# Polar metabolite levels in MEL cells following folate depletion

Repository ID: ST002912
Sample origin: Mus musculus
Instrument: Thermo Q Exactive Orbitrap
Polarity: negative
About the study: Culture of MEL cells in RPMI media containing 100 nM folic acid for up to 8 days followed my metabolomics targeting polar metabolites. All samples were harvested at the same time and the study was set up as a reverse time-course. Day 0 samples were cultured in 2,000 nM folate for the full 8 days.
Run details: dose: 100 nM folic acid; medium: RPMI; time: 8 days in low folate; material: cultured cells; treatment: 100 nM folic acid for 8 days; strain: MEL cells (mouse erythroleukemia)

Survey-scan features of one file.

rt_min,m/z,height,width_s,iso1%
10.44,166.055,3.2e5,295,-
10.44,363.099,2.6e5,18,-
10.44,254.698,1.3e5,14,-
10.44,389.035,8.7e4,23,-
10.44,274.105,8.7e4,18,-
10.44,410.565,8.6e4,14,-
10.44,137.036,8.3e4,18,-
10.44,211.035,8.0e4,34,-
10.44,102.020,7.8e4,25,-
10.44,172.971,7.5e4,37,-
10.44,189.052,7.3e4,11,-
10.44,101.061,7.2e4,46,-
10.44,297.154,5.5e4,35,-
10.44,174.013,5.0e4,14,-
10.44,172.026,4.6e4,18,-
10.48,193.024,4.3e5,55,-
10.48,95.980,4.1e5,292,-
10.48,160.026,1.1e5,16,-
10.48,399.048,1.0e5,11,-
10.48,511.964,9.7e4,14,-
10.48,135.945,9.2e4,27,-
10.48,134.865,6.4e4,23,-
10.48,156.067,6.0e4,30,-
10.48,191.091,4.5e4,16,-
10.52,229.083,3.2e5,14,-
10.52,83.014,3.0e5,44,-
10.52,489.995,2.0e5,14,-
10.52,102.056,1.8e5,21,-
10.52,129.056,1.3e5,69,-
10.52,122.968,1.0e5,39,-
10.52,233.078,1.0e5,16,-
10.52,124.041,8.9e4,41,-
10.52,112.041,8.0e4,102,-
10.52,295.070,8.0e4,14,-
10.52,143.072,6.9e4,28,-
10.52,166.023,6.9e4,39,-
10.52,191.108,5.6e4,21,-
10.52,425.004,5.1e4,16,-
10.52,182.010,4.5e4,9,-
10.52,91.040,3.3e4,9,-
10.56,247.031,4.6e5,16,-
10.56,294.994,2.9e5,21,-
10.56,94.993,1.4e5,34,-
10.56,173.017,1.2e5,9,-
10.56,405.030,1.1e5,14,-
10.56,208.047,1.0e5,25,-
10.56,372.972,1.0e5,18,-
10.56,147.036,9.6e4,12,-
10.56,286.058,9.3e4,14,-
10.56,241.013,8.7e4,9,-
10.56,343.030,7.6e4,12,-
10.56,160.950,7.0e4,41,-
10.56,129.025,7.0e4,18,-
10.56,293.998,6.4e4,16,-
10.56,171.103,6.3e4,30,-
10.56,129.092,6.1e4,25,-
10.56,159.067,5.4e4,14,-
10.56,173.958,5.4e4,21,-
10.56,441.051,5.3e4,12,-
10.56,293.014,5.2e4,18,-
10.56,173.082,4.5e4,9,-
10.56,539.067,4.4e4,12,-
10.56,260.999,4.2e4,9,-
10.56,498.105,3.7e4,9,-
10.56,147.090,3.6e4,9,-
10.56,146.983,2.8e4,14,-
10.60,152.981,4.7e5,18,-
10.60,142.999,2.9e5,25,-
10.60,321.047,2.7e5,16,-
10.60,130.999,1.9e5,30,-
10.60,212.076,1.8e5,536,-
10.60,213.002,1.5e5,18,-
10.60,337.042,1.5e5,18,-
10.60,227.202,1.4e5,205,-
10.60,217.017,1.3e5,21,-
10.60,335.027,1.3e5,18,-
10.60,132.868,1.2e5,25,-
10.60,390.983,1.2e5,18,-
10.60,423.041,1.1e5,12,-
10.60,380.048,9.6e4,21,-
10.60,127.898,9.4e4,41,-
10.60,224.057,7.2e4,14,-
10.60,144.031,7.2e4,14,-
10.60,154.948,6.8e4,25,-
10.60,366.069,6.7e4,12,-
10.60,327.035,6.0e4,14,-
10.60,190.932,5.9e4,9,-
10.60,369.023,5.7e4,9,-
10.60,249.027,5.5e4,14,-
10.60,398.059,5.4e4,12,-
10.60,200.021,5.4e4,18,-
10.60,166.997,5.2e4,9,-
10.60,154.015,4.6e4,12,-
10.60,120.013,4.2e4,9,-
10.60,155.072,4.1e4,12,-
10.63,140.012,3.9e5,14,-
10.63,313.005,1.2e5,39,-
10.63,312.073,8.9e4,16,-
10.63,184.048,8.3e4,16,-
10.63,74.994,5.2e4,18,-
